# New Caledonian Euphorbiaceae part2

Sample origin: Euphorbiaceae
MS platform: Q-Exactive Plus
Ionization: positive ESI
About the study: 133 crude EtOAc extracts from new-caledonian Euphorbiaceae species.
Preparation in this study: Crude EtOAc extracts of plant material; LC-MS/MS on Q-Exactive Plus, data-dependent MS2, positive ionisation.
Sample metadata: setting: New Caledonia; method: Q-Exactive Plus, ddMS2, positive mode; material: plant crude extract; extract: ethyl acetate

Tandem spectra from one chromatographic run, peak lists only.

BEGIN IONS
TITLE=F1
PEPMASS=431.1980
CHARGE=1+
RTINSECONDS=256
64.9232 8
119.0604 1
121.9263 1
195.0915 11
220.0869 100
221.0894 7
237.1131 22
313.1447 54
314.1474 7
431.1973 80
END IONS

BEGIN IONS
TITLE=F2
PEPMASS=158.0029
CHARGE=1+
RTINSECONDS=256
55.9351 16
74.9381 6
78.9976 20
97.0080 27
106.9922 100
115.9643 18
117.9597 9
125.0026 88
128.9509 20
135.9453 10
END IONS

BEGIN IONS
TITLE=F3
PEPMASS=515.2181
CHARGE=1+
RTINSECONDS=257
188.0706 17
202.0862 38
203.0901 3
228.1020 2
247.0995 2
248.1072 2
280.1331 100
281.1363 11
306.1494 4
439.1635 2
END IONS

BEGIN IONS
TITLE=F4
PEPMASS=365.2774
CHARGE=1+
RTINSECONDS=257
126.0526 84
175.0395 6
187.0394 14
240.2320 81
241.2355 5
262.2137 35
263.2171 3
307.2715 100
308.2751 6
365.2769 8
END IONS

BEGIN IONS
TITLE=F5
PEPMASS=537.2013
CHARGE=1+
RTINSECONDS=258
304.1318 2
305.1025 2
435.1290 2
449.1462 21
450.1480 2
477.1805 9
489.1798 2
505.1734 100
506.1770 19
537.1943 6
END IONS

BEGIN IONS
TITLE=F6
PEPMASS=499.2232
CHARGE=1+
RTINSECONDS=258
65.9539 7
158.0595 6
188.0706 100
202.0861 46
216.0652 5
228.1024 20
254.1171 61
280.1328 100
281.1346 5
306.1487 6
END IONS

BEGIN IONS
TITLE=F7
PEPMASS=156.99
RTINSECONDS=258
74.9381 30
78.9975 17
92.9485 9
97.0080 32
106.9923 92
113.9639 3
115.9643 98
125.0026 100
126.9556 4
133.9746 17
END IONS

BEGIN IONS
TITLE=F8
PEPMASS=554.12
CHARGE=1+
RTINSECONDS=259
167.0334 10
349.0701 10
391.0803 34
392.0841 13
417.0600 52
418.0638 27
435.0691 7
511.1025 8
512.1062 6
554.1161 100
END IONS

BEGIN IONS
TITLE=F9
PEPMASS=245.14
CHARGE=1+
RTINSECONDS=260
130.0650 3
158.0600 5
188.0705 100
189.0739 21
245.1362 8
END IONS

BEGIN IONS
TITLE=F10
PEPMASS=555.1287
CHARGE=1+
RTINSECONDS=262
67.0184 4
167.0338 83
168.0373 2
185.0446 23
270.0526 4
389.1017 100
390.1052 11
415.0804 22
416.0817 2
555.1297 10
END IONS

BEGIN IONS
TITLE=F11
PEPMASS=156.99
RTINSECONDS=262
74.9380 30
78.9975 18
92.9485 10
97.0079 29
106.9922 90
110.0716 3
115.9642 100
125.0026 100
126.9555 4
133.9746 18
END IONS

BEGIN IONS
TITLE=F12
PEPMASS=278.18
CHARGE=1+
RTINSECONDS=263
57.0705 16
61.0112 2
64.9975 3
81.0704 2
149.0233 9
179.1065 12
219.1370 3
235.1691 100
236.1724 31
278.1830 8
END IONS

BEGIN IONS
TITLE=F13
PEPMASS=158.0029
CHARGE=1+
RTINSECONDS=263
55.9351 15
74.9381 8
78.9975 20
97.0079 31
106.9922 100
115.9642 18
117.9596 10
125.0026 93
128.9508 20
135.9453 9
END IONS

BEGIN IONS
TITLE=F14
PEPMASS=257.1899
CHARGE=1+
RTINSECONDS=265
121.1014 100
145.1008 26
157.1011 42
159.1168 28
171.1165 25
173.1327 42
199.1480 58
234.9512 28
239.1792 28
257.1892 74
END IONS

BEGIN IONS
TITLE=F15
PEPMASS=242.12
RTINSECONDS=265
64.0113 6
181.9973 7
188.0706 15
208.8835 12
210.0911 67
211.0952 8
212.0707 15
224.1067 8
227.0937 11
242.1173 100
END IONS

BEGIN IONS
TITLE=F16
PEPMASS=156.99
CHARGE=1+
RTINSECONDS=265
53.9398 3
74.9380 28
78.9975 18
92.9484 9
97.0079 31
106.9921 92
115.9642 96
125.0025 100
126.9555 4
133.9745 17
END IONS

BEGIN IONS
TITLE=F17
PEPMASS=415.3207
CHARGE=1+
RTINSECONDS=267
57.0705 13
69.0705 13
81.0704 73
95.0859 100
109.1014 46
123.1169 44
135.1169 14
137.1324 100
173.1323 15
201.1636 13
END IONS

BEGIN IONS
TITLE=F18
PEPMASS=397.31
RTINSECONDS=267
81.0704 15
95.0859 25
107.0857 17
109.1013 19
121.1013 25
133.1011 23
135.1170 19
147.1168 63
161.1324 100
191.1793 22
END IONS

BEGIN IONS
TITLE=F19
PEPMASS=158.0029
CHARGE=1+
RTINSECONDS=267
55.9351 15
74.9380 7
78.9975 20
97.0079 29
106.9922 100
115.9642 20
117.9596 12
125.0025 94
128.9507 18
135.9453 9
END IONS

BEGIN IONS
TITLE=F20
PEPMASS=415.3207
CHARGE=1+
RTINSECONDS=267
57.0704 13
69.0705 16
81.0703 71
95.0859 94
109.1014 42
123.1169 43
135.1172 14
137.1325 100
138.1359 20
201.1635 13
END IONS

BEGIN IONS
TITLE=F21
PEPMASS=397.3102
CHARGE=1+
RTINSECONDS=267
95.0859 35
107.0857 22
109.1014 27
121.1012 34
133.1011 31
135.1170 25
147.1167 70
161.1323 100
162.1356 26
191.1794 23
END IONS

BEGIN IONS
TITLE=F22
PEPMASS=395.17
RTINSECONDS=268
57.0706 2
64.0967 13
85.0653 1
98.0968 100
99.0999 2
145.1006 2
182.1541 15
311.1169 56
312.1201 4
395.1721 2
END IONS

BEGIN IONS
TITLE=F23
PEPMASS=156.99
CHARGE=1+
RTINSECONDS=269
53.9397 3
74.9381 30
78.9975 14
92.9485 10
97.0079 27
106.9922 79
115.9642 100
125.0026 88
126.9556 3
133.9746 17
END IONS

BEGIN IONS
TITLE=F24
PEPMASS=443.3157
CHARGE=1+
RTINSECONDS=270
57.0706 13
67.0548 14
69.0705 15
81.0703 72
95.0859 100
109.1014 48
121.1010 16
123.1170 52
137.1324 96
217.1212 18
END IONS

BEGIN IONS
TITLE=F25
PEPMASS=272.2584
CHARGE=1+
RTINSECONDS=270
57.0706 16
58.0658 36
71.0861 11
85.1016 6
102.0549 1
104.0709 57
105.0741 1
272.2580 100
END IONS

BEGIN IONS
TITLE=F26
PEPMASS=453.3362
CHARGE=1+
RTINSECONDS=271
95.0860 73
107.0857 63
109.1015 62
119.0858 70
121.1012 57
133.1012 69
185.1322 98
187.1478 75
189.1636 92
201.1636 100
END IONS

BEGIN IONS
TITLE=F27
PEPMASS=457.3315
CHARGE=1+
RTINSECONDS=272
67.0549 9
69.0703 10
81.0703 67
95.0859 100
109.1014 37
123.1168 40
135.1167 10
137.1324 94
213.1273 11
215.1433 9
END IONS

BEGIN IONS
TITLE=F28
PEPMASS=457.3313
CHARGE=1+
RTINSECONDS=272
67.0549 11
69.0705 11
81.0704 71
95.0859 100
109.1014 39
123.1169 41
137.1325 96
138.1357 15
213.1271 9
215.1429 9
END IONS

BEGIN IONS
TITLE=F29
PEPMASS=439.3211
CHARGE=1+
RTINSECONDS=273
81.0705 58
95.0860 100
107.0859 47
109.1015 72
121.1013 54
123.1170 46
135.1169 57
189.1274 55
191.1794 55
203.1432 63
END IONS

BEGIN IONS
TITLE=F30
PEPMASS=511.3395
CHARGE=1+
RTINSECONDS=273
64.0890 9
64.0927 26
81.0703 2
409.4586 2
467.3489 18
511.3407 100
END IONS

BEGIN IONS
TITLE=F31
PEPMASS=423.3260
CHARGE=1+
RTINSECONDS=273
81.0704 50
95.0860 85
107.0857 58
109.1013 74
121.1014 50
135.1170 50
149.1325 50
173.1325 47
187.1480 100
189.1635 71
END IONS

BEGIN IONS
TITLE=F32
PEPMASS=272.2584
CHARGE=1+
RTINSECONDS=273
57.0706 16
58.0658 33
71.0860 11
85.1016 4
100.0761 35
102.0549 1
104.0709 53
218.8683 1
254.2480 4
272.2581 100
END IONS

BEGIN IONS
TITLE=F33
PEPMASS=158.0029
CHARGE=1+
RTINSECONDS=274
55.9351 14
74.9380 9
78.9975 20
97.0079 31
106.9922 100
115.9643 22
117.9596 12
125.0026 100
128.9508 17
135.9452 8
END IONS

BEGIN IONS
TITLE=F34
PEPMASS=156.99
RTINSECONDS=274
74.9381 30
78.9975 17
92.9484 9
97.0079 28
106.9922 80
110.0714 3
115.9642 100
125.0026 87
126.9553 3
133.9746 16
END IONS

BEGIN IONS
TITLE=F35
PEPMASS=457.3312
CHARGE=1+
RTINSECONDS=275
64.0158 24
69.0704 13
81.0704 67
95.0859 93
107.0859 12
109.1014 42
121.1016 13
123.1170 38
137.1325 100
215.1420 13
END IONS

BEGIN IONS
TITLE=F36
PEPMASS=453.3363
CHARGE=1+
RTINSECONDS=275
95.0859 100
107.0858 67
109.1014 66
119.0856 77
121.1014 85
159.1168 72
185.1327 89
187.1481 91
189.1640 73
201.1638 78
END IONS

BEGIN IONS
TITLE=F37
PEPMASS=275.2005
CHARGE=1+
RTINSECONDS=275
81.0703 37
91.0546 37
105.0701 79
107.0856 28
119.0855 60
131.0855 27
133.1011 100
145.1012 29
147.1169 64
275.1999 67
END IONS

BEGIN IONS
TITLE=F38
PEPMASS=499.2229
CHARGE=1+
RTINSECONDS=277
63.9809 18
188.0704 100
202.0861 76
216.1010 19
228.1018 18
254.1170 28
258.1116 16
280.1328 57
306.1485 19
481.2123 19
END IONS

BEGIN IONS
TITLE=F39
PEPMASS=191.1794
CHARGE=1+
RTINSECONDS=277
69.0705 23
83.0859 15
93.0703 19
95.0859 64
107.0857 34
109.1014 33
121.1013 65
135.1168 66
149.1323 17
191.1793 100
END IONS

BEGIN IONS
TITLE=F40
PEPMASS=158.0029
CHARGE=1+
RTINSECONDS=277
55.9351 14
74.9381 9
78.9975 20
97.0079 31
106.9922 97
115.9642 22
117.9596 12
125.0026 100
128.9508 17
135.9453 8
END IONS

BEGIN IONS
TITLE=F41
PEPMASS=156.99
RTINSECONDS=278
63.9271 4
74.9381 31
78.9975 16
92.9485 9
97.0079 29
106.9922 86
115.9642 100
125.0026 92
126.9553 4
133.9747 16
END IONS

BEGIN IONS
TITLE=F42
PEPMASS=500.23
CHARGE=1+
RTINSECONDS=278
188.0706 100
189.0741 25
202.0860 79
203.0896 20
216.1010 17
228.1020 20
254.1175 30
280.1325 54
281.1364 23
306.1489 20
END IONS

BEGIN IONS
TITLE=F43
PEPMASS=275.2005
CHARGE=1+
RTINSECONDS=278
64.0182 51
81.0704 50
91.0546 50
95.0859 46
105.0702 74
119.0856 97
133.1012 100
145.1011 44
147.1167 84
275.2003 85
END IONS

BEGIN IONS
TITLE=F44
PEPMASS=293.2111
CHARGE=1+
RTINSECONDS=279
67.0548 38
81.0704 100
93.0702 51
95.0859 41
107.0860 43
109.0652 41
109.1012 39
119.0853 40
121.1014 41
133.1015 38
END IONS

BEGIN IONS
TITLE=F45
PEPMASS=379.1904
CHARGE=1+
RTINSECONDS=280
103.0544 6
131.0492 100
132.0526 4
143.0856 5
147.0803 5
157.1009 3
171.0802 6
195.1166 4
213.1273 18
231.1379 12
END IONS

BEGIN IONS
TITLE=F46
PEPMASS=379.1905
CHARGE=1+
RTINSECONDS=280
63.9488 5
103.0545 9
131.0492 100
132.0525 16
143.0853 7
147.0802 6
171.0804 5
213.1272 18
214.1305 5
231.1379 10
END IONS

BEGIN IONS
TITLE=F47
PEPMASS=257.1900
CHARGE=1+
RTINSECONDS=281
64.0853 32
119.0858 27
121.1012 100
145.1014 38
157.1011 38
159.1169 33
173.1321 35
199.1479 58
234.9517 28
257.1900 67
END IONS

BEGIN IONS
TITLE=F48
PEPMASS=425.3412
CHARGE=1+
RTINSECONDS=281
81.0703 71
95.0859 100
107.0858 45
109.1014 82
121.1013 51
123.1168 52
133.1013 44
147.1165 55
149.1324 46
161.1322 50
END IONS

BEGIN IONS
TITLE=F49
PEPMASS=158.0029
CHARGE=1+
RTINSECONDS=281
55.9351 13
74.9380 8
78.9975 20
97.0079 32
106.9922 100
115.9642 23
117.9596 13
125.0026 98
128.9508 16
135.9453 7
END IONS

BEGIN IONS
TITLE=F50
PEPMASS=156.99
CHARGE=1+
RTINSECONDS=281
72.9377 3
74.9381 31
78.9975 14
92.9484 9
97.0079 25
106.9922 78
110.0714 3
115.9642 100
125.0026 87
133.9746 17
END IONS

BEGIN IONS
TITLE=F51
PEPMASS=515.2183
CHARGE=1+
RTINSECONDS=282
51.9004 3
95.0861 5
142.1738 3
188.0702 24
202.0857 38
250.1306 3
280.1332 100
281.1354 13
367.4424 3
399.7565 3
END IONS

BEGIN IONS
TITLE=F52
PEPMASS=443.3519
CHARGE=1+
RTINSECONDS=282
81.0704 74
95.0859 100
107.0856 22
109.1014 68
123.1170 61
135.1169 23
137.1325 91
199.1482 30
201.1640 34
245.1526 19
END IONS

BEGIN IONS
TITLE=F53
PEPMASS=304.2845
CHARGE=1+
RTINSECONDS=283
56.0502 13
57.0704 9
58.0659 12
64.0395 20
74.0607 20
88.0760 11
122.0814 21
256.2632 100
257.2660 10
304.2842 70
END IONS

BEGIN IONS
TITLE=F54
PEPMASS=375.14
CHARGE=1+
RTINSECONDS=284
64.0091 9
162.0550 21
211.0783 9
314.1171 10
341.1047 20
342.1111 32
343.1190 29
356.1288 13
358.1956 29
375.1418 100
END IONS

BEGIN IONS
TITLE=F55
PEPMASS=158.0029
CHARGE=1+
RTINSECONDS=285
55.9351 13
74.9381 8
78.9975 18
97.0080 31
106.9922 94
115.9643 22
117.9597 12
125.0026 100
128.9508 16
135.9454 7
END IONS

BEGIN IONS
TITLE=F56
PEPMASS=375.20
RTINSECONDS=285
57.0706 17
162.0549 11
211.0790 28
319.1352 13
341.1035 12
342.1111 20
343.1177 21
358.1959 79
359.1987 9
375.1985 100
END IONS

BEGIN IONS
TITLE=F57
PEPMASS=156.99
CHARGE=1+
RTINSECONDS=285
74.9380 34
78.9975 12
92.9484 10
97.0079 25
106.9922 74
113.9640 3
115.9642 100
125.0026 77
126.9556 2
133.9746 17
END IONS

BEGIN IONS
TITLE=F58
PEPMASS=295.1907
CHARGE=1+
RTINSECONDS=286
57.0706 69
81.0702 21
85.0289 100
101.0237 65
133.1013 28
139.1118 34
175.1117 54
193.1220 40
221.1170 62
234.9877 23
END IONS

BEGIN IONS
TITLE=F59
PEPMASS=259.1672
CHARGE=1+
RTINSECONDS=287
159.0440 5
175.0390 100
176.0425 7
187.0388 10
189.0544 6
199.0390 6
207.8758 4
215.0703 19
225.8865 5
259.1669 10
END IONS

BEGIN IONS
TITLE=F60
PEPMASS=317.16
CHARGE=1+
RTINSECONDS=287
60.0451 4
175.0390 90
176.0424 100
177.0441 14
187.0391 5
188.0423 6
190.0581 5
200.0428 5
215.0707 5
216.0734 9
END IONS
